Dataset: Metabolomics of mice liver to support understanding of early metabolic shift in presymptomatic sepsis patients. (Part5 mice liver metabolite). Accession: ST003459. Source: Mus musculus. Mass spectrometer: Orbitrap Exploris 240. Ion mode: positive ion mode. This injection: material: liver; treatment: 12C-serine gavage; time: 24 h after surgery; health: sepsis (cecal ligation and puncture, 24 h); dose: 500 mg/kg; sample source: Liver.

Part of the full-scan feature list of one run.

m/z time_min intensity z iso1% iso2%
219.138 7.81 3.4e5 - - -
269.174 7.81 2.0e5 - - -
264.055 7.82 6.9e5 - - -
237.079 7.82 6.5e5 - - -
183.138 7.82 3.0e5 - - -
450.825 7.82 1.9e5 - - -
240.196 7.84 5.2e5 - - -
241.141 7.84 4.8e5 - - -
215.164 7.84 4.0e5 - - -
201.149 7.84 3.8e5 - - -
237.157 7.85 6.6e5 - - -
308.170 7.85 6.3e5 - - -
100.076 7.85 2.5e5 - - -
237.147 7.86 4.3e5 - - -
102.091 7.86 3.5e5 - - -
185.154 7.86 2.6e5 - - -
101.060 7.86 2.2e5 - - -
113.060 7.87 6.3e5 - - -
281.174 7.87 2.1e5 - - -
226.141 7.87 1.7e5 - - -
350.987 7.88 5.7e5 - - -
348.990 7.88 5.7e5 - - -
254.994 7.88 5.0e5 - - -
98.984 7.88 4.6e5 - - -
176.989 7.88 4.5e5 - - -
268.238 7.88 1.7e5 - - -
85.065 7.88 1.6e5 - - -
392.228 7.89 5.9e5 - - -
244.206 7.89 3.7e5 - - -
223.117 7.90 1.6e5 - - -
308.186 7.91 4.1e5 - - -
253.143 7.91 2.1e5 - - -
202.180 7.92 6.9e5 - - -
197.154 7.92 3.2e5 - - -
266.139 7.92 2.5e5 - - -
179.143 7.92 1.6e5 - - -
242.211 7.93 5.0e5 - - -
353.266 7.93 3.0e5 - - -
169.086 7.93 1.5e5 - - -
396.274 7.96 3.0e5 - - -
263.164 7.96 1.2e5 - - -
255.136 7.97 2.8e5 - - -
217.143 7.97 2.1e5 - - -
163.075 7.97 1.7e5 - - -
793.592 7.97 1.5e5 - - -
153.091 7.97 1.2e5 - - -
309.204 7.98 5.7e5 - - -
97.101 7.98 5.3e5 - - -
427.317 7.98 4.3e5 - - -
277.179 7.98 3.4e5 - - -
187.148 7.98 2.9e5 - - -
205.159 7.98 2.7e5 - - -
179.107 7.98 2.5e5 - - -
135.080 7.98 2.2e5 - - -
382.298 7.98 2.0e5 - - -
245.100 7.98 1.9e5 - - -
450.825 7.98 1.8e5 - - -
278.888 7.98 1.4e5 - - -
249.185 7.99 5.8e5 - - -
133.086 7.99 1.3e5 - - -
174.128 7.99 1.3e5 - - -
136.022 7.99 1.1e5 - - -
376.298 8.00 5.7e5 - - -
213.149 8.00 3.2e5 - - -
145.967 8.00 1.4e5 - - -
285.206 8.01 2.9e5 - - -
369.384 8.01 2.6e5 - - -
307.188 8.01 2.6e5 - - -
267.195 8.01 2.4e5 - - -
339.214 8.01 2.1e5 - - -
299.062 8.01 1.6e5 - - -
301.141 8.01 1.5e5 - - -
139.112 8.01 1.3e5 - - -
217.068 8.01 1.3e5 - - -
500.379 8.01 1.2e5 - - -
130.086 8.01 1.2e5 - - -
251.163 8.01 1.1e5 - - -
295.190 8.02 4.6e5 - - -
304.894 8.02 4.3e5 - - -
318.281 8.02 4.1e5 - - -
446.238 8.02 4.0e5 - - -
490.265 8.02 3.9e5 - - -
297.242 8.02 2.8e5 - - -
503.821 8.02 2.6e5 - - -
333.300 8.02 1.5e5 - - -
249.148 8.02 1.4e5 - - -
172.153 8.02 1.2e5 - - -
211.133 8.02 1.1e5 - - -
251.070 8.02 1.1e5 - - -
340.348 8.03 2.7e5 - - -
213.185 8.03 1.9e5 - - -
281.247 8.03 1.4e5 - - -
685.435 8.03 1.3e5 - - -
115.039 8.03 1.2e5 - - -
102.128 8.03 1.1e5 - - -
198.185 8.04 3.5e5 - - -
359.316 8.04 2.2e5 - - -
269.247 8.05 1.3e5 - - -
227.201 8.06 6.6e5 - - -
319.175 8.06 3.9e5 - - -
384.274 8.06 3.1e5 - - -
210.185 8.06 2.6e5 - - -
217.107 8.06 1.8e5 - - -
183.174 8.06 1.8e5 - - -
179.064 8.06 1.5e5 - - -
281.174 8.06 1.2e5 - - -
300.202 8.06 1.1e5 - - -
437.193 8.08 6.3e5 - - -
446.254 8.08 6.0e5 - - -
119.086 8.08 5.9e5 - - -
381.298 8.08 4.4e5 - - -
173.154 8.08 3.6e5 - - -
184.170 8.08 3.5e5 - - -
281.138 8.08 2.7e5 - - -
223.169 8.08 2.7e5 - - -
251.173 8.08 2.7e5 - - -
115.112 8.08 2.1e5 - - -
267.925 8.08 1.7e5 - - -
117.091 8.08 1.6e5 - - -
447.346 8.08 1.6e5 - - -
325.200 8.08 1.3e5 - - -
141.091 8.08 1.3e5 - - -
341.305 8.08 9.6e4 - - -
219.138 8.09 4.5e5 - - -
620.363 8.09 4.4e5 - - -
254.211 8.09 3.9e5 - - -
271.188 8.09 3.3e5 - - -
272.222 8.09 3.1e5 - - -
485.811 8.11 4.5e5 - - -
214.253 8.11 4.1e5 - - -
283.188 8.11 2.6e5 - - -
217.122 8.11 2.3e5 - - -
225.185 8.11 1.5e5 - - -
175.148 8.11 1.3e5 - - -
97.065 8.11 1.2e5 - - -
331.217 8.12 3.2e5 - - -
226.217 8.12 1.5e5 - - -
236.072 8.12 1.2e5 - - -
98.096 8.12 9.5e4 - - -
706.328 8.13 5.4e5 - - -
253.180 8.13 4.3e5 - - -
143.070 8.13 3.5e5 - - -
430.346 8.13 3.3e5 - - -
111.044 8.13 3.1e5 - - -
253.141 8.13 2.7e5 - - -
377.301 8.13 2.0e5 - - -
91.054 8.13 1.2e5 - - -
115.075 8.13 1.1e5 - - -
135.117 8.14 3.6e5 - - -
153.127 8.14 3.5e5 - - -
177.127 8.14 3.5e5 - - -
219.174 8.14 3.0e5 - - -
200.237 8.14 2.7e5 - - -
244.191 8.14 2.3e5 - - -
149.132 8.14 2.2e5 - - -
123.092 8.14 1.4e5 - - -
153.091 8.14 1.3e5 - - -
167.143 8.14 1.2e5 - - -
310.235 8.15 6.9e5 - - -
135.080 8.15 3.6e5 - - -
294.206 8.15 3.5e5 - - -
149.060 8.15 3.0e5 - - -
243.243 8.15 2.2e5 - - -
221.190 8.15 2.2e5 - - -
239.201 8.15 1.9e5 - - -
149.096 8.15 1.7e5 - - -
272.258 8.15 1.7e5 - - -
294.183 8.15 1.6e5 - - -
425.364 8.15 8.7e4 - - -
146.081 8.16 1.1e5 - - -
387.193 8.17 3.1e5 - - -
182.009 8.17 1.8e5 - - -
247.227 8.17 1.1e5 - - -
476.306 8.17 8.6e4 - - -
173.078 8.19 1.6e5 - - -
301.141 8.19 1.2e5 - - -
113.096 8.19 1.1e5 - - -
186.149 8.20 1.4e5 - - -
366.865 8.20 8.7e4 - - -
311.128 8.21 5.7e5 - - -
356.186 8.21 3.7e5 - - -
223.075 8.21 3.7e5 - - -
451.353 8.21 2.6e5 - - -
84.081 8.21 1.2e5 - - -
313.957 8.21 9.2e4 - - -
230.248 8.22 4.1e5 - - -
327.217 8.22 2.2e5 - - -
358.222 8.22 2.2e5 - - -
217.162 8.22 2.2e5 - - -
363.099 8.22 2.0e5 - - -
215.093 8.22 9.8e4 - - -
168.920 8.22 9.5e4 - - -
181.159 8.22 7.3e4 - - -
165.091 8.23 1.1e5 - - -
251.128 8.24 4.3e5 - - -
163.039 8.24 4.3e5 - - -
129.127 8.24 3.0e5 - - -
237.080 8.24 1.8e5 - - -
288.922 8.24 1.3e5 - - -
304.300 8.25 6.8e5 - - -
263.081 8.25 5.4e5 - - -
602.377 8.25 4.3e5 - - -
342.170 8.25 2.7e5 - - -
107.086 8.25 1.6e5 - - -
263.889 8.25 1.0e5 - - -
229.143 8.26 5.8e5 - - -
343.209 8.26 2.1e5 - - -
228.232 8.26 1.4e5 - - -
190.077 8.26 1.1e5 - - -
115.039 8.26 1.0e5 - - -
224.062 8.27 7.5e5 - - -
299.062 8.27 7.5e5 - - -
225.060 8.27 6.1e5 - - -
332.120 8.27 6.1e5 - - -
298.082 8.27 5.8e5 - - -
430.888 8.27 4.8e5 - - -
832.506 8.27 4.4e5 - - -
432.885 8.27 4.2e5 - - -
299.078 8.27 3.7e5 - - -
428.891 8.27 2.8e5 - - -
454.867 8.27 2.3e5 - - -
444.808 8.27 1.1e5 - - -
291.253 8.27 1.1e5 - - -
268.227 8.29 7.1e5 - - -
744.453 8.29 5.9e5 - - -
700.426 8.29 5.1e5 - - -
656.401 8.29 4.6e5 - - -
788.480 8.29 4.4e5 - - -
243.195 8.29 2.7e5 - - -
290.209 8.29 2.2e5 - - -
83.060 8.29 1.4e5 - - -
325.201 8.31 5.2e5 - - -
689.427 8.31 5.1e5 2 76 -
711.440 8.31 2.5e5 - - -
207.174 8.31 1.1e5 - - -
185.154 8.32 4.5e5 - - -
167.143 8.32 3.5e5 - - -
267.157 8.32 2.9e5 - - -
149.132 8.32 2.3e5 - - -
279.195 8.32 2.1e5 - - -
567.364 8.32 1.2e5 - - -
337.271 8.33 3.5e5 - - -
121.101 8.33 1.7e5 - - -
244.227 8.33 1.5e5 - - -
165.091 8.33 1.2e5 - - -
322.952 8.33 9.5e4 - - -
135.117 8.34 5.0e5 - - -
153.127 8.34 4.1e5 - - -
315.290 8.34 1.4e5 - - -
97.065 8.34 1.3e5 - - -
203.081 8.34 1.1e5 - - -
313.237 8.34 9.4e4 - - -
310.201 8.35 7.0e5 - - -
272.258 8.35 3.6e5 - - -
237.185 8.35 2.8e5 - - -
277.180 8.35 2.7e5 - - -
725.520 8.35 1.0e5 - - -
215.093 8.35 9.8e4 - - -
84.044 8.35 9.4e4 - - -
267.268 8.35 8.5e4 - - -
682.290 8.36 6.0e5 - - -
920.557 8.36 5.6e5 1 57 -
221.117 8.36 4.8e5 - - -
288.253 8.36 2.9e5 - - -
698.264 8.36 2.8e5 - - -
307.248 8.36 2.7e5 - - -
964.583 8.36 2.6e5 1 71 -
438.769 8.36 2.5e5 - - -
169.086 8.36 1.5e5 - - -
227.128 8.36 1.2e5 - - -
146.974 8.36 9.9e4 - - -
403.256 8.37 7.5e5 2 48 -
101.023 8.37 5.0e5 - - -
211.169 8.37 4.8e5 - - -
119.034 8.37 4.6e5 - - -
436.269 8.37 4.2e5 - - -
269.173 8.37 3.5e5 - - -
416.756 8.37 2.4e5 - - -
157.086 8.37 2.4e5 - - -
115.039 8.37 2.2e5 - - -
460.780 8.37 1.6e5 - - -
280.162 8.37 9.7e4 - - -
480.296 8.38 7.0e5 - - -
297.204 8.38 5.9e5 - - -
211.133 8.38 1.0e5 - - -
225.132 8.38 9.1e4 - - -
90.091 8.39 1.3e5 - - -
699.267 8.39 1.0e5 - - -
485.811 8.41 6.2e5 - - -
367.257 8.41 4.8e5 - - -
87.077 8.41 2.6e5 - - -
415.211 8.41 9.6e4 - - -
216.196 8.42 1.5e5 - - -
104.071 8.42 1.1e5 - - -
120.102 8.42 1.1e5 - - -
521.328 8.42 1.1e5 - - -
183.102 8.43 5.1e5 - - -
256.191 8.43 4.2e5 - - -
330.227 8.43 2.6e5 - - -
86.060 8.43 2.5e5 - - -
165.091 8.43 2.5e5 - - -
296.222 8.43 2.1e5 - - -
565.567 8.43 8.3e4 - - -
111.080 8.43 7.6e4 - - -
205.159 8.44 3.8e5 - - -
368.301 8.44 3.8e5 - - -
265.180 8.44 2.3e5 - - -
135.080 8.44 2.0e5 - - -
211.206 8.44 1.1e5 - - -
193.159 8.44 8.5e4 - - -
137.096 8.44 8.3e4 - - -
199.126 8.44 8.2e4 - - -
293.209 8.44 8.1e4 - - -
282.279 8.44 6.6e4 - - -
198.185 8.45 6.1e5 - - -
315.157 8.45 1.5e5 - - -
179.107 8.45 1.1e5 - - -
450.771 8.45 8.6e4 - - -
221.190 8.45 8.4e4 - - -
114.066 8.45 7.0e4 - - -
301.249 8.46 6.5e5 - - -
299.258 8.46 9.2e4 - - -
125.096 8.46 9.2e4 - - -
165.055 8.47 3.8e5 - - -
253.143 8.47 3.1e5 - - -
197.081 8.47 2.6e5 - - -
347.162 8.47 1.6e5 - - -
200.173 8.47 1.2e5 - - -
163.148 8.47 9.9e4 - - -
123.055 8.47 7.4e4 - - -
175.148 8.47 7.2e4 - - -
235.133 8.48 1.1e5 - - -
654.259 8.48 1.1e5 - - -
247.227 8.48 1.1e5 - - -
175.090 8.48 8.6e4 - - -
113.096 8.48 7.5e4 - - -
365.278 8.49 7.4e5 - - -
240.232 8.49 3.7e5 - - -
293.174 8.49 1.5e5 - - -
322.952 8.49 1.0e5 - - -
186.185 8.50 3.0e5 - - -
471.795 8.50 1.7e5 - - -
279.195 8.50 1.1e5 - - -
200.128 8.50 7.6e4 - - -
275.258 8.50 7.3e4 - - -
238.144 8.52 5.8e5 - - -
263.222 8.52 5.2e5 - - -
294.206 8.52 4.2e5 - - -
315.135 8.52 4.0e5 - - -
73.066 8.52 1.6e5 - - -
133.086 8.52 1.4e5 - - -
215.164 8.52 1.0e5 - - -
185.154 8.52 9.8e4 - - -
287.149 8.52 9.1e4 - - -
72.044 8.52 8.5e4 - - -
332.860 8.52 8.5e4 - - -
127.112 8.52 7.2e4 - - -
320.243 8.53 3.9e5 - - -
367.246 8.53 1.7e5 - - -
313.237 8.53 1.4e5 - - -
335.219 8.53 1.3e5 - - -
703.508 8.53 1.3e5 - - -
298.877 8.53 1.2e5 - - -
128.107 8.53 1.1e5 - - -
103.075 8.53 9.4e4 - - -
134.959 8.53 8.4e4 - - -
230.211 8.54 4.0e5 - - -
507.793 8.54 1.2e5 - - -
327.253 8.54 1.2e5 - - -
252.997 8.54 1.0e5 - - -
366.865 8.54 9.4e4 - - -
290.926 8.54 9.0e4 - - -
251.164 8.54 6.7e4 - - -
253.214 8.55 2.5e5 - - -
382.296 8.55 1.7e5 - - -
281.173 8.55 1.2e5 - - -
219.195 8.55 9.0e4 - - -
559.342 8.57 1.2e5 - - -
581.356 8.57 1.1e5 - - -
87.084 8.58 2.3e5 - - -
537.330 8.58 9.6e4 - - -
225.132 8.59 9.8e4 - - -
193.143 8.59 7.3e4 - - -
246.862 8.59 6.7e4 - - -
241.216 8.60 1.7e5 - - -
469.295 8.60 8.1e4 - - -
86.060 8.60 8.1e4 - - -
279.195 8.61 1.4e5 - - -
99.080 8.61 9.0e4 - - -
134.959 8.61 7.9e4 - - -
213.185 8.63 1.6e5 - - -
141.102 8.64 1.8e5 - - -
332.331 8.64 1.4e5 - - -
183.078 8.64 1.3e5 - - -
139.112 8.64 7.4e4 - - -
255.123 8.65 1.6e5 - - -
247.167 8.65 1.5e5 - - -
337.246 8.65 1.5e5 - - -
189.112 8.66 7.5e5 - - -
87.044 8.66 6.0e5 - - -
